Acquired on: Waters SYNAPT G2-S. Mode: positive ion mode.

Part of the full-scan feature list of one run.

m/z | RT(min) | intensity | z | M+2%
514.534 | 9.74 | 4.4e2 | - | -
660.979 | 9.74 | 4.3e2 | - | -
328.020 | 9.74 | 4.2e2 | - | -
289.152 | 9.74 | 4.0e2 | - | -
223.143 | 9.76 | 4.8e2 | - | -
393.981 | 9.76 | 4.0e2 | - | -
740.977 | 9.78 | 6.1e2 | - | -
505.123 | 9.79 | 4.6e2 | - | -
311.101 | 9.81 | 1.6e3 | - | -
254.102 | 9.81 | 1.1e3 | 1 | -
245.124 | 9.81 | 8.7e2 | - | -
299.148 | 9.81 | 7.0e2 | - | -
133.097 | 9.81 | 4.8e2 | - | -
758.217 | 9.81 | 4.5e2 | 1 | -
116.071 | 9.83 | 1.2e3 | - | -
158.092 | 9.83 | 1.2e3 | - | -
347.092 | 9.83 | 6.7e2 | - | -
410.955 | 9.83 | 4.5e2 | - | -
195.030 | 9.85 | 8.1e2 | - | -
249.072 | 9.85 | 6.1e2 | - | -
216.021 | 9.85 | 4.5e2 | - | -
626.949 | 9.85 | 4.0e2 | - | -
741.968 | 9.86 | 5.2e2 | - | -
526.514 | 9.86 | 3.9e2 | - | -
389.114 | 9.88 | 1.5e3 | 1 | 28
171.031 | 9.88 | 8.1e2 | - | -
130.098 | 9.88 | 6.8e2 | - | -
426.975 | 9.88 | 4.2e2 | - | -
373.014 | 9.88 | 3.9e2 | - | -
142.042 | 9.88 | 3.8e2 | - | -
446.986 | 9.90 | 6.3e2 | - | -
177.998 | 9.90 | 4.1e2 | - | -
172.015 | 9.91 | 1.1e3 | - | -
186.031 | 9.91 | 7.7e2 | - | -
250.980 | 9.91 | 7.4e2 | - | -
432.924 | 9.91 | 6.6e2 | - | -
294.969 | 9.91 | 4.9e2 | - | -
196.012 | 9.91 | 4.9e2 | - | -
510.988 | 9.91 | 4.8e2 | - | -
463.065 | 9.91 | 4.4e2 | - | -
101.009 | 9.93 | 1.6e3 | - | -
125.026 | 9.93 | 1.4e3 | - | -
192.014 | 9.93 | 1.1e3 | - | -
173.012 | 9.93 | 1.1e3 | - | -
126.022 | 9.93 | 9.3e2 | - | -
170.035 | 9.93 | 8.4e2 | - | -
257.033 | 9.93 | 7.6e2 | - | -
208.969 | 9.93 | 5.0e2 | - | -
274.042 | 9.93 | 4.9e2 | - | -
339.004 | 9.93 | 4.7e2 | - | -
412.988 | 9.93 | 4.2e2 | - | -
458.471 | 9.93 | 3.9e2 | - | -
161.980 | 9.95 | 1.3e3 | 1 | -
298.992 | 9.95 | 1.1e3 | - | -
314.979 | 9.95 | 8.4e2 | - | -
142.035 | 9.95 | 7.8e2 | - | -
258.027 | 9.95 | 6.6e2 | - | -
450.980 | 9.95 | 6.0e2 | - | -
195.049 | 9.95 | 5.5e2 | - | -
695.341 | 9.95 | 4.8e2 | 2 | -
122.045 | 9.95 | 3.8e2 | - | -
357.017 | 9.98 | 6.3e2 | - | -
206.990 | 9.98 | 5.0e2 | - | -
171.026 | 9.98 | 4.4e2 | - | -
184.045 | 9.98 | 3.9e2 | - | -
180.974 | 9.99 | 7.8e2 | 1 | -
196.994 | 9.99 | 5.5e2 | - | -
334.950 | 9.99 | 4.4e2 | - | -
686.266 | 10.01 | 6.7e2 | - | -
225.008 | 10.01 | 5.0e2 | - | -
297.007 | 10.01 | 3.8e2 | - | -
524.167 | 10.03 | 4.7e2 | - | -
789.176 | 10.03 | 3.9e2 | - | -
834.198 | 10.03 | 3.9e2 | - | -
347.082 | 10.03 | 3.8e2 | 1 | -
214.028 | 10.05 | 5.6e2 | - | -
262.139 | 10.06 | 1.7e3 | - | -
241.103 | 10.06 | 7.1e2 | - | -
233.149 | 10.06 | 6.5e2 | - | -
666.240 | 10.08 | 1.0e3 | - | -
737.153 | 10.08 | 5.8e2 | - | -
788.163 | 10.08 | 4.2e2 | - | -
144.138 | 10.10 | 9.4e2 | - | -
209.128 | 10.10 | 8.8e2 | - | -
252.134 | 10.11 | 1.8e3 | 1 | -
467.123 | 10.11 | 5.9e2 | - | -
788.183 | 10.11 | 4.2e2 | - | -
331.134 | 10.13 | 1.7e3 | - | -
389.131 | 10.13 | 6.7e2 | - | -
457.201 | 10.13 | 4.2e2 | - | -
527.149 | 10.13 | 3.9e2 | - | -
430.197 | 10.15 | 1.4e3 | - | -
127.039 | 10.15 | 9.6e2 | - | -
126.091 | 10.15 | 7.5e2 | - | -
389.128 | 10.15 | 6.3e2 | - | -
407.103 | 10.15 | 5.3e2 | - | -
597.183 | 10.15 | 4.8e2 | 1 | -
289.090 | 10.15 | 4.7e2 | - | -
146.081 | 10.15 | 4.6e2 | - | -
337.170 | 10.15 | 4.5e2 | - | -
787.171 | 10.17 | 2.0e3 | - | -
145.050 | 10.17 | 1.8e3 | 1 | -
813.330 | 10.17 | 1.2e3 | 1 | -
678.209 | 10.17 | 1.1e3 | 2 | -
110.060 | 10.17 | 1.0e3 | - | -
307.102 | 10.17 | 5.1e2 | - | -
237.123 | 10.18 | 6.7e2 | - | -
212.128 | 10.18 | 5.6e2 | - | -
228.124 | 10.18 | 4.5e2 | - | -
194.118 | 10.18 | 4.4e2 | - | -
147.113 | 10.20 | 2.2e3 | 1 | -
180.101 | 10.20 | 7.0e2 | - | -
301.150 | 10.20 | 4.5e2 | - | -
210.112 | 10.20 | 4.4e2 | - | -
260.196 | 10.22 | 1.0e3 | - | -
256.118 | 10.22 | 7.3e2 | - | -
101.009 | 10.22 | 6.3e2 | - | -
176.107 | 10.22 | 4.5e2 | - | -
195.014 | 10.22 | 4.4e2 | - | -
256.136 | 10.22 | 4.3e2 | - | -
228.121 | 10.22 | 4.2e2 | - | -
317.149 | 10.22 | 4.2e2 | - | -
499.221 | 10.22 | 4.0e2 | - | -
131.090 | 10.25 | 1.6e3 | 1 | -
373.243 | 10.25 | 1.3e3 | 1 | -
332.135 | 10.25 | 4.9e2 | - | -
639.291 | 10.25 | 4.5e2 | - | -
164.107 | 10.25 | 4.4e2 | - | -
238.105 | 10.25 | 3.8e2 | - | -
331.146 | 10.26 | 2.2e3 | 1 | -
347.120 | 10.26 | 1.8e3 | - | -
246.133 | 10.26 | 8.8e2 | - | -
193.133 | 10.26 | 5.8e2 | - | -
208.097 | 10.26 | 5.0e2 | - | -
314.977 | 10.26 | 4.4e2 | - | -
429.110 | 10.28 | 9.6e2 | 1 | 20
361.108 | 10.28 | 7.6e2 | - | -
423.188 | 10.28 | 5.6e2 | - | -
758.213 | 10.31 | 4.1e2 | - | -
247.184 | 10.33 | 1.0e3 | - | -
846.300 | 10.33 | 5.1e2 | - | -
357.182 | 10.33 | 4.6e2 | - | -
313.981 | 10.35 | 5.4e2 | - | -
100.076 | 10.35 | 4.7e2 | - | -
199.180 | 10.37 | 6.2e2 | - | -
458.470 | 10.38 | 4.4e2 | - | -
684.203 | 10.38 | 3.9e2 | - | -
128.623 | 10.40 | 2.3e3 | - | -
227.110 | 10.40 | 3.8e2 | - | -
159.113 | 10.42 | 1.2e3 | - | -
114.128 | 10.42 | 9.3e2 | - | -
758.219 | 10.42 | 4.5e2 | - | -
144.102 | 10.43 | 6.4e2 | - | -
114.091 | 10.43 | 4.8e2 | - | -
199.143 | 10.45 | 8.2e2 | - | -
229.154 | 10.45 | 7.0e2 | - | -
213.025 | 10.45 | 5.2e2 | - | -
245.184 | 10.45 | 4.9e2 | - | -
171.149 | 10.49 | 1.9e3 | - | -
129.124 | 10.49 | 5.2e2 | - | -
144.618 | 10.51 | 5.4e2 | - | -
375.223 | 10.57 | 7.6e2 | - | -
179.128 | 10.57 | 4.8e2 | - | -
726.827 | 10.60 | 4.3e2 | 2 | -
130.123 | 10.62 | 4.9e2 | - | -
299.146 | 10.67 | 9.4e2 | - | -
158.117 | 10.67 | 3.9e2 | - | -
361.365 | 10.69 | 9.8e2 | - | -
605.273 | 10.69 | 7.7e2 | 2 | -
605.773 | 10.70 | 5.6e2 | - | -
684.205 | 10.74 | 3.9e2 | - | -
242.642 | 10.75 | 8.1e2 | - | -
484.275 | 10.75 | 4.7e2 | - | -
369.248 | 10.78 | 1.7e3 | 1 | -
284.332 | 10.78 | 9.4e2 | - | -
758.216 | 10.85 | 4.0e2 | - | -
253.155 | 10.89 | 3.9e2 | - | -
236.149 | 10.90 | 8.8e2 | - | -
829.281 | 10.90 | 6.8e2 | 1 | -
124.024 | 10.94 | 1.2e3 | - | -
811.266 | 10.94 | 4.1e2 | - | -
846.304 | 10.97 | 1.0e3 | 1 | -
487.163 | 10.97 | 5.8e2 | - | -
459.196 | 10.99 | 3.8e2 | - | -
305.302 | 11.05 | 2.0e3 | - | -
284.330 | 11.05 | 1.2e3 | 1 | -
240.268 | 11.05 | 9.6e2 | - | -
578.265 | 11.05 | 6.0e2 | - | -
188.174 | 11.12 | 5.1e2 | - | -
759.218 | 11.14 | 4.3e2 | - | -
298.188 | 11.15 | 3.9e2 | - | -
317.151 | 11.22 | 8.2e2 | - | -
649.210 | 11.26 | 4.5e2 | - | -
468.075 | 11.26 | 4.3e2 | 1 | -
684.199 | 11.27 | 5.0e2 | 1 | -
126.055 | 11.32 | 1.1e3 | - | -
250.092 | 11.34 | 5.8e2 | - | -
227.110 | 11.34 | 5.3e2 | - | -
306.306 | 11.34 | 4.4e2 | - | -
355.155 | 11.34 | 4.2e2 | - | -
288.227 | 11.35 | 1.1e3 | - | -
255.133 | 11.35 | 7.1e2 | - | -
381.146 | 11.35 | 6.6e2 | - | -
283.127 | 11.35 | 6.0e2 | - | -
649.219 | 11.35 | 5.7e2 | 1 | -
198.076 | 11.35 | 4.0e2 | - | -
313.138 | 11.37 | 5.7e2 | - | -
667.227 | 11.39 | 1.0e3 | 1 | -
487.163 | 11.39 | 8.5e2 | - | -
762.906 | 11.39 | 6.3e2 | 2 | -
273.144 | 11.39 | 3.9e2 | - | -
138.055 | 11.41 | 4.3e2 | - | -
413.211 | 11.44 | 8.2e2 | - | -
254.102 | 11.46 | 2.0e3 | - | -
471.216 | 11.47 | 1.9e3 | - | -
124.087 | 11.49 | 5.0e2 | - | -
161.980 | 11.49 | 4.1e2 | - | -
472.220 | 11.54 | 4.4e2 | - | -
334.337 | 11.56 | 1.3e3 | - | -
627.198 | 11.62 | 2.2e3 | 1 | -
793.374 | 11.66 | 5.9e2 | - | -
325.159 | 11.67 | 8.1e2 | - | -
811.271 | 11.76 | 4.0e2 | - | -
433.976 | 11.78 | 4.5e2 | - | -
495.102 | 11.83 | 5.5e2 | - | -
115.262 | 11.86 | 4.9e2 | - | -
124.024 | 11.87 | 8.9e2 | - | -
182.121 | 11.87 | 4.4e2 | - | -
115.340 | 11.87 | 4.3e2 | - | -
115.760 | 11.89 | 5.2e2 | - | -
115.897 | 11.89 | 3.8e2 | - | -
126.055 | 11.91 | 6.2e2 | - | -
626.287 | 11.91 | 5.2e2 | - | -
115.785 | 11.91 | 4.7e2 | - | -
115.436 | 11.91 | 4.3e2 | - | -
115.710 | 11.93 | 4.5e2 | - | -
182.833 | 11.93 | 4.1e2 | - | -
115.730 | 11.94 | 5.6e2 | - | -
115.777 | 11.94 | 5.3e2 | - | -
115.855 | 11.94 | 4.5e2 | - | -
182.670 | 11.96 | 5.5e2 | - | -
182.196 | 11.96 | 4.3e2 | - | -
115.804 | 11.98 | 4.3e2 | - | -
182.191 | 11.99 | 7.0e2 | - | -
115.382 | 11.99 | 4.2e2 | - | -
182.237 | 12.05 | 5.2e2 | - | -
115.951 | 12.05 | 4.7e2 | - | -
115.270 | 12.06 | 6.9e2 | - | -
182.200 | 12.06 | 6.9e2 | - | -
182.167 | 12.06 | 4.9e2 | - | -
115.319 | 12.08 | 7.9e2 | - | -
115.400 | 12.08 | 6.8e2 | - | -
115.392 | 12.08 | 6.1e2 | - | -
182.759 | 12.08 | 5.2e2 | - | -
182.743 | 12.08 | 4.8e2 | - | -
115.361 | 12.08 | 4.5e2 | - | -
115.720 | 12.08 | 4.1e2 | - | -
115.421 | 12.10 | 6.1e2 | - | -
182.704 | 12.10 | 5.4e2 | - | -
182.146 | 12.10 | 5.3e2 | - | -
115.894 | 12.10 | 5.0e2 | - | -
115.259 | 12.10 | 4.5e2 | - | -
115.838 | 12.13 | 1.0e3 | - | -
115.306 | 12.13 | 9.5e2 | - | -
115.732 | 12.13 | 9.2e2 | - | -
115.324 | 12.13 | 8.8e2 | - | -
182.693 | 12.13 | 8.3e2 | - | -
182.073 | 12.13 | 7.6e2 | - | -
115.288 | 12.13 | 7.1e2 | - | -
115.451 | 12.13 | 7.0e2 | - | -
115.883 | 12.13 | 6.1e2 | - | -
115.345 | 12.13 | 6.0e2 | - | -
115.727 | 12.13 | 5.9e2 | - | -
115.602 | 12.13 | 5.8e2 | - | -
115.442 | 12.13 | 5.6e2 | - | -
182.210 | 12.13 | 5.5e2 | - | -
115.866 | 12.13 | 5.0e2 | - | -
115.425 | 12.13 | 5.0e2 | - | -
115.265 | 12.13 | 4.8e2 | - | -
115.275 | 12.13 | 4.6e2 | - | -
182.149 | 12.13 | 4.4e2 | - | -
115.298 | 12.13 | 4.3e2 | - | -
182.064 | 12.14 | 9.2e2 | - | -
115.826 | 12.14 | 8.8e2 | - | -
115.684 | 12.14 | 7.8e2 | - | -
182.182 | 12.14 | 5.7e2 | - | -
115.241 | 12.14 | 4.9e2 | - | -
182.868 | 12.14 | 4.5e2 | - | -
115.576 | 12.14 | 4.2e2 | - | -
115.927 | 12.14 | 4.1e2 | - | -
115.816 | 12.16 | 8.8e2 | - | -
115.341 | 12.16 | 7.8e2 | - | -
115.315 | 12.16 | 7.6e2 | - | -
182.614 | 12.16 | 7.5e2 | - | -
182.793 | 12.16 | 7.5e2 | - | -
115.822 | 12.16 | 6.9e2 | - | -
115.958 | 12.16 | 6.0e2 | - | -
115.350 | 12.16 | 5.9e2 | - | -
182.828 | 12.16 | 5.4e2 | - | -
115.254 | 12.16 | 5.0e2 | - | -
115.852 | 12.16 | 4.8e2 | - | -
182.053 | 12.16 | 4.7e2 | - | -
115.436 | 12.16 | 4.4e2 | - | -
182.919 | 12.16 | 4.4e2 | - | -
182.320 | 12.16 | 4.3e2 | - | -
182.658 | 12.16 | 4.2e2 | - | -
115.220 | 12.16 | 3.9e2 | - | -
115.799 | 12.18 | 9.4e2 | - | -
115.724 | 12.18 | 9.3e2 | - | -
115.377 | 12.18 | 7.6e2 | - | -
182.778 | 12.18 | 7.5e2 | - | -
182.557 | 12.18 | 7.4e2 | - | -
182.682 | 12.18 | 7.1e2 | - | -
182.721 | 12.18 | 6.9e2 | - | -
182.139 | 12.18 | 6.9e2 | - | -
182.160 | 12.18 | 5.8e2 | - | -
115.666 | 12.18 | 5.4e2 | - | -
182.234 | 12.18 | 4.9e2 | - | -
115.914 | 12.18 | 4.9e2 | - | -
182.526 | 12.18 | 4.7e2 | - | -
115.756 | 12.19 | 1.0e3 | - | -
115.736 | 12.19 | 1.0e3 | - | -
115.633 | 12.19 | 8.9e2 | - | -
124.024 | 12.19 | 8.1e2 | - | -
115.808 | 12.19 | 7.6e2 | - | -
115.445 | 12.19 | 7.3e2 | - | -
182.820 | 12.19 | 6.8e2 | - | -
115.302 | 12.19 | 6.6e2 | - | -
115.404 | 12.19 | 6.1e2 | - | -
115.859 | 12.19 | 5.8e2 | - | -
115.548 | 12.19 | 5.5e2 | - | -
299.149 | 12.19 | 5.0e2 | - | -
115.979 | 12.19 | 4.9e2 | - | -
182.171 | 12.19 | 4.8e2 | - | -
182.087 | 12.19 | 3.8e2 | - | -
115.843 | 12.21 | 1.0e3 | - | -
115.700 | 12.21 | 8.8e2 | - | -
182.124 | 12.21 | 5.4e2 | - | -
115.248 | 12.21 | 5.3e2 | - | -
115.182 | 12.21 | 4.9e2 | - | -
116.006 | 12.21 | 4.8e2 | - | -
182.242 | 12.21 | 4.6e2 | - | -
116.618 | 12.21 | 4.4e2 | - | -
115.471 | 12.21 | 4.2e2 | - | -
115.790 | 12.23 | 1.7e3 | - | -
115.696 | 12.23 | 1.6e3 | - | -
115.812 | 12.23 | 1.1e3 | - | -
115.688 | 12.23 | 8.0e2 | - | -
182.623 | 12.23 | 6.5e2 | - | -
115.370 | 12.23 | 6.4e2 | - | -
115.415 | 12.23 | 6.3e2 | - | -
182.905 | 12.23 | 5.5e2 | - | -
182.536 | 12.23 | 5.3e2 | - | -
182.586 | 12.23 | 4.7e2 | - | -
115.176 | 12.23 | 4.0e2 | - | -
114.156 | 12.23 | 4.0e2 | - | -
182.961 | 12.23 | 3.9e2 | - | -
115.870 | 12.25 | 7.8e2 | - | -
114.069 | 12.25 | 7.6e2 | - | -
115.640 | 12.25 | 7.0e2 | - | -
309.166 | 12.25 | 6.0e2 | - | -
115.901 | 12.25 | 5.3e2 | - | -
115.897 | 12.25 | 4.6e2 | - | -
115.278 | 12.25 | 3.9e2 | - | -
115.318 | 12.25 | 3.9e2 | - | -
115.778 | 12.26 | 9.8e2 | - | -
182.735 | 12.26 | 9.1e2 | - | -
182.760 | 12.26 | 8.5e2 | - | -
182.836 | 12.26 | 5.5e2 | - | -
115.752 | 12.26 | 4.2e2 | - | -
115.707 | 12.28 | 1.0e3 | - | -
182.032 | 12.28 | 6.5e2 | - | -
182.636 | 12.28 | 6.4e2 | - | -
848.327 | 12.28 | 6.2e2 | - | -
182.728 | 12.28 | 6.0e2 | - | -
182.708 | 12.28 | 6.0e2 | - | -
115.629 | 12.28 | 5.8e2 | - | -
115.652 | 12.28 | 5.4e2 | - | -
115.581 | 12.28 | 4.9e2 | - | -
180.472 | 12.28 | 3.9e2 | - | -
182.713 | 12.30 | 6.5e2 | - | -
182.676 | 12.30 | 6.1e2 | - | -
182.511 | 12.30 | 6.1e2 | - | -
115.340 | 12.30 | 5.6e2 | - | -
115.670 | 12.30 | 5.4e2 | - | -
114.030 | 12.30 | 4.0e2 | - | -
487.212 | 12.31 | 1.1e3 | - | -
115.743 | 12.31 | 1.1e3 | - | -
114.043 | 12.31 | 9.2e2 | - | -
115.765 | 12.31 | 9.0e2 | - | -
115.703 | 12.31 | 7.8e2 | - | -
113.999 | 12.31 | 7.5e2 | - | -
115.714 | 12.31 | 7.3e2 | - | -
182.629 | 12.31 | 7.0e2 | - | -
182.767 | 12.31 | 6.3e2 | - | -
115.831 | 12.31 | 4.6e2 | - | -
116.728 | 12.31 | 4.2e2 | - | -
182.664 | 12.33 | 7.7e2 | - | -
115.769 | 12.33 | 7.0e2 | - | -
115.355 | 12.33 | 6.1e2 | - | -
